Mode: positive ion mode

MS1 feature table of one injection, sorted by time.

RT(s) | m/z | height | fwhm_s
303 | 110.022 | 1.6e1 | 8
303 | 539.185 | 1.0e1 | 4
303 | 570.326 | 1.5e1 | 3
304 | 142.970 | 1.5e1 | 5
304 | 596.293 | 2.2e1 | 6
305 | 112.018 | 2.4e1 | 17
306 | 478.121 | 2.7e1 | 4
306 | 185.993 | 1.6e1 | 3
306 | 145.048 | 1.2e1 | 4
306 | 415.938 | 7.1e0 | 4
307 | 351.072 | 1.8e1 | 3
307 | 744.203 | 1.7e1 | 3
307 | 142.964 | 1.2e1 | 3
307 | 794.104 | 9.0e0 | 7
307 | 128.956 | 4.4e1 | 7
307 | 594.271 | 4.1e1 | 10
308 | 787.200 | 4.4e1 | 4
308 | 787.215 | 5.0e1 | 5
308 | 111.022 | 4.9e1 | 17
308 | 393.209 | 1.9e1 | 4
308 | 158.008 | 1.3e1 | 3
308 | 100.511 | 9.1e0 | 4
308 | 804.220 | 6.1e0 | 4
309 | 155.002 | 4.0e1 | 5
309 | 201.012 | 2.7e1 | 14
310 | 145.932 | 7.1e0 | 6
311 | 184.986 | 8.1e0 | 4
312 | 433.120 | 4.4e1 | 4
312 | 110.022 | 2.1e1 | 10
312 | 139.966 | 1.2e1 | 3
312 | 241.893 | 7.1e0 | 6
312 | 130.969 | 5.0e1 | 12
312 | 142.969 | 1.1e1 | 5
312 | 786.229 | 9.1e0 | 3
314 | 105.037 | 3.3e1 | 4
315 | 579.173 | 1.1e1 | 4
315 | 891.179 | 2.6e1 | 3
316 | 182.988 | 2.9e1 | 4
316 | 143.962 | 9.1e0 | 4
317 | 629.111 | 1.1e1 | 3
317 | 631.113 | 2.0e1 | 4
317 | 983.268 | 1.5e1 | 3
317 | 1530.799 | 7.1e0 | 2
317 | 647.148 | 6.5e0 | 4
318 | 155.002 | 3.4e1 | 8
318 | 1036.182 | 9.1e0 | 5
318 | 829.190 | 4.3e1 | 6
318 | 469.046 | 2.7e1 | 7
318 | 999.238 | 1.0e1 | 4
318 | 689.199 | 9.1e0 | 6
319 | 330.085 | 1.3e1 | 5
319 | 509.141 | 1.0e1 | 5
319 | 145.945 | 9.7e0 | 4
320 | 100.511 | 9.1e0 | 7
320 | 948.798 | 7.1e0 | 2
320 | 845.224 | 3.6e1 | 3
320 | 241.882 | 1.1e1 | 4
320 | 159.976 | 9.1e0 | 4
321 | 209.162 | 1.4e1 | 4
321 | 112.018 | 2.8e1 | 25
322 | 195.144 | 3.8e1 | 3
322 | 169.983 | 1.9e1 | 6
323 | 149.955 | 9.1e0 | 3
324 | 241.889 | 1.0e1 | 4
325 | 111.990 | 1.5e1 | 5
325 | 142.966 | 1.1e1 | 6
325 | 520.243 | 3.3e1 | 8
325 | 182.992 | 3.0e1 | 9
325 | 114.974 | 1.0e1 | 5
326 | 186.963 | 3.7e1 | 6
326 | 140.998 | 1.1e1 | 3
327 | 149.028 | 1.0e1 | 4
327 | 159.963 | 9.1e0 | 4
327 | 491.134 | 2.6e1 | 5
328 | 741.214 | 1.8e1 | 4
329 | 155.002 | 3.6e1 | 6
329 | 102.094 | 2.5e1 | 12
329 | 509.147 | 1.6e1 | 4
329 | 625.186 | 1.4e1 | 4
329 | 169.977 | 1.4e1 | 5
330 | 111.986 | 1.9e1 | 4
330 | 331.086 | 4.1e1 | 3
330 | 186.965 | 3.1e1 | 4
330 | 201.016 | 2.9e1 | 11
331 | 746.220 | 5.0e1 | 4
331 | 760.214 | 2.2e1 | 3
331 | 775.195 | 1.3e1 | 4
331 | 746.194 | 4.6e1 | 4
331 | 155.005 | 4.3e1 | 6
331 | 714.199 | 4.3e1 | 3
331 | 790.150 | 2.4e1 | 3
332 | 100.513 | 1.4e1 | 7
332 | 771.206 | 2.6e1 | 3
332 | 171.998 | 8.1e0 | 6
333 | 715.194 | 4.0e1 | 4
333 | 737.223 | 1.1e1 | 3
333 | 102.095 | 3.6e1 | 15
333 | 592.213 | 1.8e1 | 3
333 | 111.989 | 1.8e1 | 3
335 | 433.252 | 1.4e1 | 4
